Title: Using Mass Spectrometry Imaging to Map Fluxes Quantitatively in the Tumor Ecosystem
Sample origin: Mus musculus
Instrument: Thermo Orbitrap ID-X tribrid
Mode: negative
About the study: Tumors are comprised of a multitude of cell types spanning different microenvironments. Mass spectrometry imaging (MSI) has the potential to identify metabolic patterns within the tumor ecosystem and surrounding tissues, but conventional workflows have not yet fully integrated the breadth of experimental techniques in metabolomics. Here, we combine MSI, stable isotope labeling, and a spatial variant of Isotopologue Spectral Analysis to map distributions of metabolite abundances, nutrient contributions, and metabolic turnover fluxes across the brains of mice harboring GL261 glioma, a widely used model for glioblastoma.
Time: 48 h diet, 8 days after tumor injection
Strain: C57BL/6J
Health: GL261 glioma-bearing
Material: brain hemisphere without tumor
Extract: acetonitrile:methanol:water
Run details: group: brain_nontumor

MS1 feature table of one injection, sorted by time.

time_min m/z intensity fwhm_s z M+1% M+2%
10.24 90.971 4.1e3 20 - - -
10.24 102.056 3.2e3 16 - - -
10.24 121.029 2.8e3 16 - - -
10.24 117.019 2.4e3 16 - - -
10.24 648.821 2.4e3 18 - - -
10.28 75.962 4.6e3 74 - - -
10.28 118.998 3.5e3 10 - - -
10.28 77.970 2.1e3 33 - - -
10.28 470.855 1.7e3 35 - - -
10.31 166.054 7.4e3 14 - - -
10.31 85.030 4.4e3 20 - - -
10.31 726.795 3.2e3 23 - - -
10.31 632.779 2.4e3 25 - - -
10.31 160.949 2.1e3 23 - - -
10.31 482.845 1.9e3 45 - - -
10.34 89.024 1.4e4 16 - - -
10.34 234.920 8.9e3 59 - - -
10.34 200.953 3.1e3 43 - - -
10.34 284.268 2.4e3 53 - - -
10.34 274.877 2.2e3 18 - - -
10.34 388.876 2.1e3 63 - - -
10.34 196.926 1.8e3 68 - - -
10.37 724.832 3.7e3 45 - - -
10.37 746.807 2.1e3 62 - - -
10.41 92.035 2.5e4 12 - - -
10.41 99.926 1.2e4 8 - - -
10.41 96.970 6.6e3 18 - - -
10.41 195.906 5.7e3 8 - - -
10.41 87.009 5.2e3 20 - - -
10.41 93.019 4.8e3 10 - - -
10.41 148.040 3.7e3 16 - - -
10.41 172.958 2.6e3 33 - - -
10.41 93.009 2.5e3 24 - - -
10.41 351.311 2.2e3 10 - - -
10.41 272.888 1.8e3 55 - - -
10.44 103.039 3.0e4 10 - - -
10.44 88.040 7.0e3 55 - - -
10.44 178.051 5.1e3 191 - - -
10.44 98.025 4.5e3 31 - - -
10.44 726.797 3.1e3 45 - - -
10.44 111.020 2.2e3 35 - - -
10.44 117.019 2.1e3 20 - - -
10.47 83.025 6.3e3 37 - - -
10.47 102.056 3.7e3 24 - - -
10.47 170.997 2.0e3 88 - - -
10.50 350.914 1.1e4 80 - - -
10.50 138.935 6.2e3 33 - - -
10.50 75.009 3.3e3 28 - - -
10.50 116.035 2.8e3 29 - - -
10.50 124.040 2.0e3 37 - - -
10.54 93.001 3.3e4 8 - - -
10.54 133.014 7.4e3 26 - - -
10.54 92.022 7.4e3 39 - - -
10.54 116.072 2.3e3 57 - - -
10.54 571.828 2.1e3 16 - - -
10.54 74.991 2.0e3 68 - - -
10.57 157.949 5.3e3 37 - - -
10.57 238.892 4.0e3 12 - - -
10.57 125.900 3.3e3 18 - - -
10.60 92.034 2.8e4 8 - - -
10.60 101.024 1.8e4 223 - - -
10.60 78.958 8.4e3 12 - - -
10.60 123.902 6.9e3 22 - - -
10.60 90.971 4.6e3 16 - - -
10.60 281.249 3.8e3 227 - - -
10.60 74.025 3.4e3 43 - - -
10.60 87.003 2.7e3 59 - - -
10.60 96.009 2.2e3 37 - - -
10.60 278.887 2.1e3 47 - - -
10.60 171.139 1.7e3 72 - - -
10.64 95.980 8.5e3 74 - - -
10.64 175.960 6.9e3 14 - - -
10.64 117.929 5.9e3 8 - - -
10.64 195.906 5.6e3 8 - - -
10.64 272.883 5.1e3 8 - - -
10.64 192.023 4.9e3 39 - - -
10.64 154.947 4.4e3 29 - - -
10.64 130.087 3.6e3 26 - - -
10.64 172.958 3.4e3 27 - - -
10.64 114.934 2.4e3 10 - - -
10.67 312.901 1.2e4 197 - - -
10.67 105.936 8.1e3 37 - - -
10.67 91.040 3.3e3 31 - - -
10.67 560.839 3.0e3 67 - - -
10.67 179.056 2.5e3 24 - - -
10.67 567.884 1.9e3 22 - - -
10.67 194.030 1.7e3 8 - - -
10.70 123.902 8.0e3 10 - - -
10.70 294.890 7.6e3 125 - - -
10.70 390.878 2.7e3 43 - - -
10.70 77.970 2.5e3 14 - - -
10.73 97.041 1.7e3 59 - - -
10.77 83.025 7.1e3 16 - - -
10.77 100.986 6.2e3 41 - - -
10.77 173.496 5.1e3 29 - - -
10.80 121.041 4.3e3 82 - - -
10.80 160.949 1.8e3 55 - - -
10.80 242.978 1.7e3 12 - - -
10.80 78.967 1.7e3 29 - - -
10.83 91.031 4.9e3 12 - - -
10.83 144.975 4.2e3 70 - - -
10.83 594.795 3.4e3 31 - - -
10.83 200.953 2.8e3 35 - - -
10.83 482.845 2.4e3 16 - - -
10.86 92.034 2.4e4 18 - - -
10.86 330.911 1.1e4 88 - - -
10.86 90.028 8.5e3 70 - - -
10.86 414.859 8.5e3 218 1 9 -
10.86 100.986 7.0e3 14 - - -
10.86 372.890 6.2e3 220 1 21 -
10.86 78.958 5.9e3 18 - - -
10.86 212.913 4.4e3 241 - - -
10.86 434.833 2.4e3 72 - - -
10.86 111.020 1.8e3 14 - - -
10.86 166.957 1.8e3 47 - - -
10.86 666.858 1.7e3 41 - - -
10.86 74.994 1.7e3 37 - - -
10.90 572.813 7.3e3 123 - - -
10.90 173.495 5.3e3 31 - - -
10.90 134.047 4.9e3 33 - - -
10.90 98.025 4.7e3 23 - - -
10.90 130.087 4.0e3 33 - - -
10.90 256.237 3.7e3 264 - - -
10.90 148.040 3.0e3 39 - - -
10.90 179.056 2.3e3 16 - - -
10.90 746.814 2.3e3 39 - - -
10.90 748.778 2.2e3 74 - - -
10.90 117.019 2.1e3 18 - - -
10.90 592.831 2.0e3 55 - - -
10.90 632.779 2.0e3 31 - - -
10.90 194.030 1.9e3 16 - - -
10.93 93.001 3.7e4 49 - - -
10.93 372.902 3.5e4 224 1 3 -
10.93 548.867 2.1e4 129 - - -
10.93 92.022 8.6e3 20 1 8 -
10.93 91.031 5.4e3 10 - - -
10.93 91.040 4.1e3 29 - - -
10.93 99.020 4.0e3 64 - - -
10.93 461.867 2.8e3 18 - - -
10.93 87.003 2.6e3 25 - - -
10.93 162.982 2.3e3 19 - - -
10.96 252.934 1.9e4 218 - - -
10.96 123.902 9.3e3 35 - - -
10.96 145.098 7.1e3 8 - - -
10.96 96.977 6.3e3 94 - - -
10.96 158.950 5.6e3 21 - - -
10.96 235.923 4.5e3 127 - - -
10.96 96.009 2.5e3 29 - - -
10.96 135.045 1.9e3 61 - - -
10.96 94.001 1.8e3 57 - - -
10.96 472.858 1.7e3 29 - - -
10.99 88.040 7.4e3 33 - - -
10.99 138.935 5.2e3 25 - - -
10.99 75.962 4.9e3 25 - - -
11.06 145.098 8.4e3 10 - - -
11.06 129.056 2.2e3 27 - - -
11.06 672.992 1.7e3 16 - - -
11.09 100.986 7.7e3 33 - - -
11.09 343.044 3.5e3 16 - - -
11.09 172.958 2.6e3 8 - - -
11.12 94.980 2.8e4 23 - - -
11.12 76.969 7.9e3 41 - - -
11.12 234.920 7.6e3 14 - - -
11.12 175.961 5.3e3 10 - - -
11.12 117.019 2.7e3 14 - - -
11.12 93.009 1.8e3 12 - - -
11.16 158.950 4.7e3 33 - - -
11.19 133.014 6.6e3 12 - - -
11.19 193.026 2.3e3 41 - - -
11.22 96.970 4.3e3 31 - - -
11.22 179.056 2.2e3 14 - - -
11.25 75.962 4.7e3 14 - - -
11.29 92.022 7.9e3 23 - - -
11.29 157.949 5.0e3 41 - - -
11.29 96.960 3.9e3 25 - - -
11.29 148.040 3.3e3 18 - - -
11.29 74.025 2.7e3 20 - - -
11.29 96.009 2.3e3 20 - - -
11.29 82.030 2.0e3 16 - - -
11.29 171.139 1.7e3 47 - - -
11.32 92.034 2.6e4 37 - - -
11.32 87.009 5.0e3 29 - - -
11.32 746.813 1.7e3 23 - - -
11.35 117.929 5.3e3 8 - - -
11.35 195.906 4.1e3 8 - - -
11.35 172.958 3.0e3 16 - - -
11.38 176.961 8.8e3 51 - - -
11.38 131.082 4.2e3 8 - - -
11.38 80.965 2.8e3 35 - - -
11.42 121.029 3.5e3 109 - - -
11.42 102.056 3.4e3 29 - - -
11.42 124.040 2.5e3 35 - - -
11.42 87.003 2.0e3 16 - - -
11.42 525.032 1.7e3 16 - - -
11.42 88.004 1.7e3 33 - - -
11.45 173.104 1.4e4 16 1 15 -
11.45 98.025 4.9e3 92 - - -
11.45 107.934 4.5e3 76 - - -
11.45 75.009 4.0e3 29 - - -
11.45 91.040 3.2e3 16 - - -
11.45 93.009 2.7e3 20 - - -
11.45 117.019 1.9e3 29 - - -
11.45 77.970 1.9e3 18 - - -
11.48 88.040 6.5e3 29 - - -
11.48 93.019 5.6e3 63 - - -
11.48 96.960 3.0e3 45 - - -
11.51 90.971 5.0e3 27 - - -
11.51 172.958 3.1e3 14 - - -
11.51 74.025 2.6e3 10 - - -
11.55 92.022 8.1e3 37 1 13 -
11.55 166.054 7.2e3 88 - - -
11.55 94.990 7.0e3 78 - - -
11.55 162.982 2.1e3 35 - - -
11.58 78.958 4.2e3 8 - - -
11.58 88.988 3.1e3 88 - - -
11.58 179.056 2.4e3 27 - - -
11.58 760.904 2.3e3 25 - - -
11.58 94.993 2.2e3 23 - - -
11.61 87.009 5.5e3 14 - - -
11.61 75.962 4.6e3 51 - - -
11.61 116.072 2.4e3 37 - - -
11.61 166.957 2.3e3 18 - - -
11.64 125.900 4.6e3 72 - - -
11.64 90.971 4.4e3 18 - - -
11.64 130.087 3.8e3 29 - - -
11.64 91.040 3.6e3 33 - - -
11.64 760.900 2.4e3 29 - - -
11.64 388.877 1.9e3 68 - - -
11.68 95.980 8.7e3 18 - - -
11.68 158.950 4.7e3 12 - - -
11.68 550.831 4.4e3 51 - - -
11.68 85.030 4.2e3 33 - - -
11.68 75.009 3.8e3 18 - - -
11.68 594.794 3.0e3 82 - - -
11.68 87.003 2.5e3 18 - - -
11.68 193.026 2.5e3 29 - - -
11.68 215.937 2.3e3 133 - - -
11.68 116.959 2.0e3 47 - - -
11.68 114.936 1.9e3 12 - - -
11.68 610.797 1.8e3 18 - - -
11.71 134.047 5.2e3 39 - - -
11.71 173.494 4.6e3 14 - - -
11.71 80.965 3.0e3 12 - - -
11.71 111.009 2.0e3 18 - - -
11.74 194.906 3.7e4 8 - - -
11.74 92.034 2.7e4 23 - - -
11.74 195.906 4.3e3 8 - - -
11.74 351.311 3.3e3 12 - - -
11.74 74.025 2.7e3 16 - - -
11.74 114.934 2.4e3 8 - - -
11.74 192.911 2.2e3 16 - - -
11.74 87.045 1.8e3 33 - - -
11.77 133.014 7.3e3 33 - - -
11.77 83.025 6.7e3 16 - - -
11.77 175.960 5.9e3 12 - - -
11.77 93.019 5.6e3 41 - - -
11.77 172.958 3.0e3 12 - - -
11.81 94.993 2.6e3 10 - - -
11.84 134.047 5.6e3 23 - - -
11.84 724.832 3.5e3 41 - - -
11.84 200.953 2.5e3 78 - - -
11.84 388.868 2.3e3 64 - - -
11.84 410.859 1.8e3 68 - - -
11.84 77.970 1.7e3 25 - - -
11.87 350.914 1.0e4 12 - - -
11.87 234.920 7.9e3 57 - - -
11.87 608.884 4.3e3 70 - - -
11.87 99.020 3.7e3 16 - - -
11.87 584.937 2.2e3 62 - - -
11.87 746.807 1.8e3 33 - - -
11.87 410.849 1.7e3 21 - - -
11.90 90.028 8.4e3 68 - - -
11.90 88.040 7.0e3 31 - - -
11.90 87.009 6.2e3 10 - - -
11.90 107.934 6.1e3 41 - - -
11.90 572.812 5.9e3 57 1 17 -
11.90 125.900 5.1e3 23 - - -
11.90 144.975 4.6e3 41 - - -
11.90 91.031 4.6e3 25 - - -
11.90 230.914 4.4e3 103 - - -
11.90 102.056 3.5e3 55 - - -
11.90 162.982 2.9e3 41 - - -
11.90 82.030 2.4e3 39 - - -
11.94 91.021 2.1e4 10 - - -
11.94 95.980 9.4e3 41 - - -
11.94 100.986 7.3e3 31 - - -
11.94 80.965 3.0e3 18 - - -
11.94 154.947 1.7e3 8 - - -
11.97 176.961 7.9e3 14 - - -
11.97 175.960 6.4e3 25 - - -
11.97 130.087 4.2e3 90 - - -
11.97 96.009 2.6e3 98 - - -
11.97 87.003 2.6e3 10 - - -
11.97 127.897 2.0e3 29 - - -
11.97 160.949 1.8e3 14 - - -
12.00 194.906 1.4e4 18 - - -
12.00 166.054 6.6e3 12 - - -
12.00 87.009 6.2e3 27 - - -
12.00 173.495 5.4e3 27 - - -
12.00 116.035 2.2e3 23 - - -
12.03 96.970 4.2e3 43 - - -
12.07 571.831 2.3e3 35 - - -
12.10 133.014 6.4e3 10 - - -
12.10 121.041 4.3e3 49 - - -
12.10 724.830 3.7e3 27 - - -
12.10 74.991 2.7e3 66 - - -
12.10 124.040 2.4e3 45 - - -
12.10 135.045 2.2e3 74 - - -
12.13 74.025 2.7e3 29 - - -
12.13 77.970 2.1e3 23 - - -
12.13 111.009 1.8e3 29 - - -
12.17 92.034 4.0e3 80 - - -
12.17 274.916 3.6e3 100 - - -
12.20 117.929 8.1e3 10 - - -
12.20 83.025 5.9e3 10 - - -
12.20 272.883 4.8e3 12 - - -
12.20 173.496 4.7e3 20 - - -
12.20 195.906 4.7e3 8 - - -
12.20 172.958 4.6e3 43 - - -
12.20 154.947 4.3e3 14 - - -
12.20 403.832 1.7e3 20 - - -
12.23 91.031 4.4e3 62 - - -
12.23 235.954 2.6e3 41 - - -
12.23 127.897 2.4e3 12 - - -
12.23 179.056 2.3e3 29 - - -
12.23 97.041 1.8e3 20 - - -
12.23 352.893 1.7e3 59 - - -
12.26 105.936 1.2e4 121 - - -
12.26 293.176 7.1e3 236 1 21 -
12.26 148.040 3.5e3 84 - - -
12.26 394.872 3.2e3 92 - - -
12.26 746.814 3.0e3 31 - - -
12.26 117.019 2.6e3 60 - - -
12.26 87.003 2.5e3 27 - - -
12.26 115.040 2.1e3 84 - - -
12.26 116.035 2.1e3 23 - - -
12.26 632.779 2.0e3 29 - - -
12.26 116.959 2.0e3 31 - - -
12.26 760.902 2.0e3 31 - - -
12.26 472.858 1.7e3 55 - - -
12.30 176.961 7.4e3 16 - - -
12.30 166.054 6.8e3 62 - - -
12.30 592.830 2.4e3 60 - - -
12.33 92.034 2.5e4 121 - - -
12.33 93.019 6.8e3 68 - - -
12.33 256.906 5.4e3 224 - - -
12.33 157.123 5.3e3 113 - - -
12.33 92.025 4.1e3 47 - - -
12.36 125.900 6.8e3 55 - - -
12.36 96.977 6.1e3 82 - - -
12.36 724.833 3.0e3 53 - - -
12.36 114.936 2.2e3 23 - - -
12.36 129.056 2.1e3 105 - - -
12.39 89.024 1.0e4 18 - - -
12.39 133.014 7.8e3 45 - - -
12.39 83.025 6.2e3 14 - - -
12.39 125.899 4.3e3 43 - - -
12.39 75.009 3.8e3 39 - - -
12.43 100.986 7.7e3 29 - - -
12.43 88.040 6.6e3 14 - - -
12.43 99.020 4.4e3 43 - - -
12.43 80.965 3.1e3 60 - - -
12.46 91.040 3.9e3 29 - - -
12.46 94.001 2.1e3 88 - - -
12.49 162.982 2.4e3 54 - - -
12.49 461.866 2.4e3 49 - - -
12.49 564.840 2.0e3 12 - - -
12.49 113.036 1.9e3 117 - - -
12.52 116.928 1.9e4 8 - - -
12.52 121.029 3.4e3 53 - - -
12.52 74.025 2.8e3 8 - - -
12.56 107.934 4.7e3 39 - - -
12.59 173.496 5.0e3 33 - - -
12.59 102.056 3.0e3 21 - - -
12.62 83.025 5.7e3 31 - - -
12.62 134.047 5.0e3 18 - - -
12.62 85.030 4.6e3 39 - - -
12.62 91.040 3.3e3 21 - - -
12.62 124.040 2.9e3 55 - - -
12.65 127.897 2.2e3 47 - - -
12.69 100.986 7.9e3 10 - - -
12.69 88.040 6.3e3 31 - - -
12.69 92.025 4.5e3 33 - - -
12.72 144.975 5.0e3 37 - - -
12.72 138.935 4.8e3 21 - - -
12.75 93.001 3.6e4 16 - - -
12.75 158.950 5.8e3 76 - - -
12.75 87.009 5.3e3 23 - - -
12.75 237.125 3.9e3 193 - - -
12.75 96.970 3.6e3 31 - - -
12.75 142.051 2.2e3 162 - - -
12.78 116.928 2.7e4 8 - - -
12.78 92.022 7.7e3 16 - - -
12.78 75.962 3.5e3 23 - - -
12.82 234.936 1.6e4 82 - - -
12.82 74.025 2.4e3 21 - - -
12.85 374.879 7.0e3 100 - - -
12.85 90.971 6.1e3 39 - - -
12.85 94.990 5.7e3 20 - - -
12.85 178.051 3.6e3 21 - - -
